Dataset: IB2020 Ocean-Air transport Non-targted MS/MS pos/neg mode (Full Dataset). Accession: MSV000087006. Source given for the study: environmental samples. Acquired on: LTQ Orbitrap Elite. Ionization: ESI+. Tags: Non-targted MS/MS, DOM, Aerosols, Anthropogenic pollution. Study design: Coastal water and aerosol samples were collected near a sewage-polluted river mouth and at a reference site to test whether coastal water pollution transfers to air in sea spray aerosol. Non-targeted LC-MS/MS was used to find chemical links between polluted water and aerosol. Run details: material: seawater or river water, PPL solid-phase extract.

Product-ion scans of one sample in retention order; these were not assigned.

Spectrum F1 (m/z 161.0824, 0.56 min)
<masses>133.0336 151.0440 156.0491 103.0234 144.1015 133.1010 139.0512 134.9975 156.0147 131.0186 100.0241 112.1114</masses>
<heights>9999 5119 862 547 453 433 401 233 231 231 221 215</heights>

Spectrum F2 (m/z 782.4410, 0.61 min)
<masses>256.8189 254.8221 314.7767 258.8160 80.9470 374.7318 198.8607 272.8687 372.7362 196.8636 432.6892 298.8835 156.9527 316.7751 312.7798 430.6940 330.8268 214.9111</masses>
<heights>9999 6498 4143 3379 3274 3110 3025 2976 2898 2597 1899 1688 1627 1618 1592 1328 1229 1185</heights>

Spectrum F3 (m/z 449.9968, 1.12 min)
<masses>265.0388 221.0494 59.0605 449.9959 432.1386 231.0975 187.1075 264.0320 432.0958 220.0424 188.0703 404.1458 404.0990 244.0123 412.8550 97.8664 227.8246 414.1256</masses>
<heights>9999 7157 2357 2264 828 810 795 608 603 594 511 471 439 322 272 256 253 252</heights>

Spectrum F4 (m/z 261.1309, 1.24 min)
<masses>261.1292 172.0419 215.0827 244.0622 140.0697 243.1322 243.1115 215.1055 243.0751 233.1277 101.0411 219.0978 187.0746 201.1237 215.1399 125.0701 170.0797 136.0744</masses>
<heights>9999 2851 240 210 176 153 86 80 73 73 70 68 68 67 63 63 63 62</heights>

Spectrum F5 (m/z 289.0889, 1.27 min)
<masses>289.0873 271.0715 271.1102 271.1311 247.1288 261.1218 271.1685 257.1125 245.1273 143.0307 142.0851 229.1205</masses>
<heights>9999 179 166 112 93 72 71 71 67 64 57 52</heights>

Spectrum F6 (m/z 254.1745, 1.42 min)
<masses>254.1736 236.0890 208.0943 236.0535 236.1286 194.1171 194.0805 226.0870 180.1021 208.0600 236.1645 218.0805 163.0956</masses>
<heights>9999 649 192 187 118 102 98 94 90 87 83 71 71</heights>

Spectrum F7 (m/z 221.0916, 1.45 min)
<masses>175.0856 221.0921 165.0537 158.0590 179.1056 204.0643 130.0643 157.0753 203.0818 203.1031</masses>
<heights>9999 5541 945 901 814 417 409 260 249 225</heights>

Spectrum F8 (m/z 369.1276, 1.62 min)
<masses>351.1166 369.1241 319.0900 333.1055 323.1205 337.1003 351.1541 305.1108 307.1297 291.0967 352.0994 275.1000 334.0888 289.1163 323.0860 309.1052 306.0952 127.0377</masses>
<heights>9999 9135 1321 1147 1013 953 753 646 555 464 374 351 341 321 318 296 291 271</heights>

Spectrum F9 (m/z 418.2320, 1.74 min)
<masses>418.2325 400.1507 400.1089 372.1146 373.1363 374.1292 372.1539 401.1304 390.1242 356.1562 374.1699 356.1166 192.0642 358.1344 167.9141 337.0882 197.1323 182.0807</masses>
<heights>9999 800 435 409 313 303 290 268 244 226 218 188 159 148 137 136 134 133</heights>

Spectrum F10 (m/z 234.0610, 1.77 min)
<masses>234.0596 216.1009 188.1057 206.1155 206.0788 216.0466 188.0696 216.0635 190.1214 128.0697 174.0554 151.0373 190.0841 216.1368</masses>
<heights>9999 279 227 166 157 123 99 84 82 77 70 70 68 63</heights>

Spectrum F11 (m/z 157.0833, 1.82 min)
<masses>157.0830 142.0768 129.0689 97.0275 111.0800</masses>
<heights>9999 180 173 67 54</heights>

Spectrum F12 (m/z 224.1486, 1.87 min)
<masses>206.0783 206.1150 178.0848 164.1052 206.1515 192.0637 196.0605 164.0697 196.0954 180.1003 188.1056 206.0426 192.1003 154.0847 196.0744</masses>
<heights>9999 8106 4978 3756 3427 3399 3395 3270 3181 2888 2593 2321 1924 1555 1438</heights>

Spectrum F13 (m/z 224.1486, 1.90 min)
<masses>206.0783 206.1151 178.0848 164.1059 164.0703 196.0957 206.0434 178.1224 206.1534 188.1061 150.0910 196.0588 192.1015 192.0649 178.0491 206.0974</masses>
<heights>9999 9014 5546 4407 4193 3971 3451 2717 2540 2522 2296 2182 2105 1766 1747 1600</heights>

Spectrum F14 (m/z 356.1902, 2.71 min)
<masses>333.1100 119.8805 188.0882 256.8000 173.8449 235.8207 131.9167 69.8921 216.8777 64.8962</masses>
<heights>9999 4921 3725 3669 3368 3314 3194 3120 3068 2900</heights>

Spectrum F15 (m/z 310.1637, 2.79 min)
<masses>310.1650 250.1424 252.1216 88.0386 164.0922 165.0899 191.1056 292.1177 192.1006 149.0952 232.1318 223.1313 268.1528 208.1319 292.1551 160.0745 218.1165 264.1207</masses>
<heights>9999 1268 917 773 562 440 384 370 324 265 217 207 179 168 160 144 130 130</heights>

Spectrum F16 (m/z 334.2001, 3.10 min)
<masses>334.2001 259.1139</masses>
<heights>9999 113</heights>

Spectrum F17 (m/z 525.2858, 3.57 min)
<masses>184.0724 276.2154 334.2572 489.1771 199.1072 102.0545 259.0977 507.2255 163.0747 107.8847 89.0589 146.1685 283.0918 495.1730 75.9278 463.1530 140.0706</masses>
<heights>9999 8421 6862 5640 5324 5299 5249 5225 5136 4534 4153 3510 3387 3342 3295 3290 3278</heights>

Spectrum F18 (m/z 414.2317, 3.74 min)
<masses>414.2305 117.0536</masses>
<heights>9999 787</heights>

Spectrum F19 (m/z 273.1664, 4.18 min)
<masses>273.1656 114.0906</masses>
<heights>9999 126</heights>

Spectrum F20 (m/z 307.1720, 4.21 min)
<masses>185.1356 307.1718 186.1389</masses>
<heights>9999 7553 886</heights>

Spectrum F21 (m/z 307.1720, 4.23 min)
<masses>185.1354 307.1715 186.1387 198.0306</masses>
<heights>9999 7944 829 242</heights>

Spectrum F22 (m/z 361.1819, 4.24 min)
<masses>361.1443 361.1799</masses>
<heights>9999 3330</heights>

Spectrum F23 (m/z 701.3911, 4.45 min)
<masses>701.3933 72.0846 683.2437 182.8384 357.0223 312.0835 685.5703 215.1689 324.2234 243.1118 267.0948 415.1944 683.1215 587.4197 118.9698 236.7747</masses>
<heights>9999 795 678 663 626 612 594 583 575 569 567 561 560 556 552 518</heights>

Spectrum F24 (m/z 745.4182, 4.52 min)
<masses>745.4141 745.5276 745.5813</masses>
<heights>9999 421 324</heights>

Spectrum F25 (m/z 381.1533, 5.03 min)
<masses>349.1408 363.1436 349.0997 321.1447 307.1279 307.1665 275.1258 345.1789 335.1631 363.2323 208.0984 353.1736 321.1826 363.1022 155.0701 317.1135 317.1444 96.9791</masses>
<heights>9999 8186 7907 6552 4708 4308 4088 3729 3616 3512 3416 3052 2958 2683 2497 2490 2407 2341</heights>

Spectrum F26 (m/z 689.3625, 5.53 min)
<masses>689.3594 601.3428 176.1057 206.1177</masses>
<heights>9999 3430 2929 324</heights>

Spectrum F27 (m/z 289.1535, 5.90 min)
<masses>150.0540 138.0904 164.0696 272.1266 257.0705 122.0592 140.1060 97.0640 230.1160 244.1316 229.1196 108.0435 152.0696 229.0840 243.1358 271.1304 215.1050 271.1675</masses>
<heights>9999 5741 4191 3632 3484 3343 2557 1811 1645 1622 1529 1296 1256 1199 1144 1084 1022 695</heights>

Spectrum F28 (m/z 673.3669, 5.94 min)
<masses>673.3646 176.1057 585.3488 586.3524 206.1158 177.1103 234.1115 184.0717 117.0536 156.1003 216.1009 161.0961 505.2085 235.1131</masses>
<heights>9999 4262 3486 1406 612 585 511 201 141 111 106 95 93 93</heights>

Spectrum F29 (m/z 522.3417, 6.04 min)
<masses>505.3318 435.3265 110.0955 417.3158 434.3232 487.3216 111.0988 504.3293 506.3311 436.3272 416.3128 351.2691 506.1914</masses>
<heights>9999 8296 5113 1795 1496 1440 1437 837 510 363 314 265 221</heights>

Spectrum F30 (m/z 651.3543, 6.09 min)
<masses>651.3521 90.8839</masses>
<heights>9999 100</heights>

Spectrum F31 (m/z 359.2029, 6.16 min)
<masses>359.2016 359.1648</masses>
<heights>9999 1495</heights>

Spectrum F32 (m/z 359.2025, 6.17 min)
<masses>359.2016 359.1651</masses>
<heights>9999 1424</heights>

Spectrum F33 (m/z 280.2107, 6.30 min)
<masses>248.0903 252.0986 248.1260 260.0245 264.0190 220.0979 236.0250 262.1451 220.1339 212.0258 240.0216 262.1807 256.0244 234.1501 214.7565 188.0253 59.0735 192.1363</masses>
<heights>9999 7686 6808 6463 5360 4667 4511 4250 4000 3075 2903 2536 2188 1995 1398 1381 1313 1302</heights>

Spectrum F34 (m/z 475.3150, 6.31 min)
<masses>475.3124 276.1960</masses>
<heights>9999 467</heights>

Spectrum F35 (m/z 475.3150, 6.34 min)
<masses>475.3107 457.3036</masses>
<heights>9999 498</heights>

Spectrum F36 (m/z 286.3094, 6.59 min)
<masses>286.3084 286.2730 286.0677 286.1375 286.0965 285.0686 286.1782</masses>
<heights>9999 1210 1014 262 256 255 216</heights>

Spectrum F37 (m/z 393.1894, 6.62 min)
<masses>361.1223 375.1798 315.1582 333.1684 361.1630 333.1381 273.1093 349.1634 343.1530 315.1228 301.1427 287.1270 283.1291 297.1479 259.1325 255.1374 213.1263 283.0952</masses>
<heights>9999 9023 7552 7493 7311 6805 6258 6046 5938 5896 5679 5655 4876 4529 4473 4403 4353 4314</heights>

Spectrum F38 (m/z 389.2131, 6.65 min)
<masses>371.1813 329.1358 311.1608 343.1867 357.1326 311.1258 329.1722 283.1302 269.1510 371.1440 345.1638 357.1683 255.1348 315.1581 325.1771 297.1092 269.1139 343.1502</masses>
<heights>9999 9463 8045 7974 7560 6494 6188 5140 5063 5035 4979 4966 4869 4306 4237 4173 4127 4119</heights>

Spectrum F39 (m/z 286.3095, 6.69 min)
<masses>286.3103 227.1052</masses>
<heights>9999 59</heights>

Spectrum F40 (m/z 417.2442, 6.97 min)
<masses>417.2457 356.3144 345.2215</masses>
<heights>9999 84 51</heights>

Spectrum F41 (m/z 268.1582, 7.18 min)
<masses>268.1575 92.0253 128.0020 85.1005 71.0848 57.0693</masses>
<heights>9999 5014 773 372 234 202</heights>

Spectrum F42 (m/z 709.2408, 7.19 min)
<masses>709.2375 549.1656 550.1692 636.2077 491.1241 637.2143 678.2032 677.2027 551.1693 505.1708 492.1238 633.2121 650.2191 679.2033 184.0716 506.1776</masses>
<heights>9999 1014 667 258 173 159 135 129 112 110 106 103 99 86 86 67</heights>

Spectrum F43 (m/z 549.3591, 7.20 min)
<masses>549.3590 193.1578 487.3182 138.0912 184.0732</masses>
<heights>9999 111 63 56 50</heights>

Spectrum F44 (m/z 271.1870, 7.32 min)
<masses>271.1882 240.2307 254.2464 211.1104 211.1472 211.0743 225.1263 253.1571 243.1355 133.1001 253.1206 229.1201 243.0991 197.0947 179.1060 243.1721 225.1620 197.1309</masses>
<heights>9999 4096 679 301 234 190 190 187 182 179 176 174 165 135 127 118 112 112</heights>

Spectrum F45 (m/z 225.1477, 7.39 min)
<masses>225.1475</masses>
<heights>9999</heights>

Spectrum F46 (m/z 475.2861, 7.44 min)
<masses>143.1172 443.1585 431.1999 107.0845 457.1786 415.1721 456.3639 457.2237 323.1625 167.0694 137.0950 215.1062 203.1051 397.1983 95.0846 439.2002 399.1753 135.0796</masses>
<heights>9999 8105 6298 5295 5223 4536 4296 4084 3936 3912 3861 3697 3631 3495 3431 3399 3367 3355</heights>

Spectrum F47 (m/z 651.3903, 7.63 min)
<masses>651.3880 258.0881 184.0730 215.9304 227.0734 218.1011 202.1248 441.9761 404.7056 613.2501 51.9552 54.0564 283.9648 175.1122 113.9092 141.1132 58.9813 59.0340</masses>
<heights>9999 518 515 289 280 278 272 265 261 259 252 252 251 245 241 220 218 217</heights>

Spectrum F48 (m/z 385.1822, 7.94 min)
<masses>353.1742 325.1426 367.1887 353.2766 325.1784 367.2271 307.1687 301.1018 339.1941 311.1672 353.1371 265.1218 293.1520 297.1468 283.1686 107.0849 325.2151 149.0952</masses>
<heights>9999 9713 8832 8306 7069 6672 6322 6176 5954 5180 4603 4392 4363 4057 3777 3707 3628 3555</heights>

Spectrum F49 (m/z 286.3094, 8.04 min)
<masses>286.3086 158.1894</masses>
<heights>9999 84</heights>

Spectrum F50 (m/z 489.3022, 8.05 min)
<masses>479.9935</masses>
<heights>9999</heights>

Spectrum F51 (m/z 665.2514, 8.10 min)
<masses>665.2488 505.1768 538.3352 506.1737 184.0725 635.2137 548.2288 404.2188 447.2818 519.2756 122.8806 409.1294 74.0741 379.2294 507.9360 584.5305 633.2595 78.9723</masses>
<heights>9999 1215 659 202 193 124 113 85 82 80 78 72 71 71 70 70 68 66</heights>

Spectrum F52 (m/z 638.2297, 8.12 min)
<masses>184.0721 104.1061 510.3421 492.3179</masses>
<heights>9999 3366 1710 443</heights>

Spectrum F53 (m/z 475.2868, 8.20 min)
<masses>475.2838 331.1700 443.2044 457.2214 431.1990 443.1625 121.1011</masses>
<heights>9999 70 64 60 59 54 53</heights>

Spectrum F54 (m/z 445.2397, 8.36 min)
<masses>445.2380 155.0093</masses>
<heights>9999 66</heights>

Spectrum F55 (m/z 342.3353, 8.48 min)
<masses>342.3346 254.2463</masses>
<heights>9999 182</heights>

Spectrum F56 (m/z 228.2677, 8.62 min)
<masses>228.2675 210.1557</masses>
<heights>9999 188</heights>

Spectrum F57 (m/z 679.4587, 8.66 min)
<masses>679.4567</masses>
<heights>9999</heights>

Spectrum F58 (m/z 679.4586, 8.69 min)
<masses>679.4561 679.5996</masses>
<heights>9999 299</heights>

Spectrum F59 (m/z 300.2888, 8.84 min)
<masses>300.2881 104.0699</masses>
<heights>9999 436</heights>

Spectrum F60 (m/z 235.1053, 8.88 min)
<masses>235.1049 151.0382 111.0529 152.0414</masses>
<heights>9999 4836 1853 251</heights>

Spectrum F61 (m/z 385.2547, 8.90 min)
<masses>385.2514 325.1767 367.2239 353.1713 268.2621 95.0848 119.0849 353.2096 93.0694 131.0849 133.1009 367.1858 325.2142 81.0693 311.1620 107.0848 79.0536 105.0692</masses>
<heights>9999 329 281 250 247 243 223 212 198 185 185 185 180 178 174 163 162 153</heights>

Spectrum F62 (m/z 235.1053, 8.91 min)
<masses>235.1050 151.0382 111.0529 152.0414</masses>
<heights>9999 4589 1639 198</heights>

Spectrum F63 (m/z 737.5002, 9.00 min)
<masses>737.4977</masses>
<heights>9999</heights>

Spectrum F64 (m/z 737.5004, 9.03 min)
<masses>737.4987</masses>
<heights>9999</heights>

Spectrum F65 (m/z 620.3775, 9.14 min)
<masses>158.0813 538.2179 576.7212 266.9853 243.7389 152.0171 119.8824 311.0223 56.9184</masses>
<heights>9999 5682 4728 4688 4655 4404 4277 4247 4026</heights>

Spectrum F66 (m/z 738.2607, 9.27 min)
<masses>574.3696 576.3847 440.2600 610.3480 400.2294 480.2914 132.1009 190.1065 320.1681 360.1978</masses>
<heights>9999 2751 681 630 612 343 300 291 239 236</heights>

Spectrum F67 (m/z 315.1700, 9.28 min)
<masses>315.1693 170.0847 154.1076 171.0882 186.1639 155.1112 116.9731 153.1015 114.9606 181.0857 115.9669</masses>
<heights>9999 9052 5117 641 399 380 265 239 239 238 234</heights>

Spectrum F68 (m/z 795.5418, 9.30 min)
<masses>795.5384 795.7212</masses>
<heights>9999 262</heights>

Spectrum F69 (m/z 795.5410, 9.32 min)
<masses>795.5386</masses>
<heights>9999</heights>

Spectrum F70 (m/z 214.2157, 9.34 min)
<masses>214.2155 102.0907</masses>
<heights>9999 70</heights>

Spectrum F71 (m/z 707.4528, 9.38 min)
<masses>707.4507 677.2330 693.2233 635.2207 678.2197 184.0716</masses>
<heights>9999 192 144 70 54 52</heights>

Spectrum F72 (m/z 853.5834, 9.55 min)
<masses>853.5802</masses>
<heights>9999</heights>

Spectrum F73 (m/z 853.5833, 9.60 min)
<masses>853.5791 184.0715 563.0881 559.5594 139.9196 445.9324 816.6734 639.6238 385.7812 680.9209 167.2151 194.8874 128.0682 325.8841 65.0700 185.0227 395.8342 60.9583</masses>
<heights>9999 176 65 64 61 57 56 56 56 55 55 54 53 53 53 53 52 51</heights>

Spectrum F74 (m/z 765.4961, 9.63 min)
<masses>765.4918 184.0714 104.1059 546.1754</masses>
<heights>9999 110 63 56</heights>
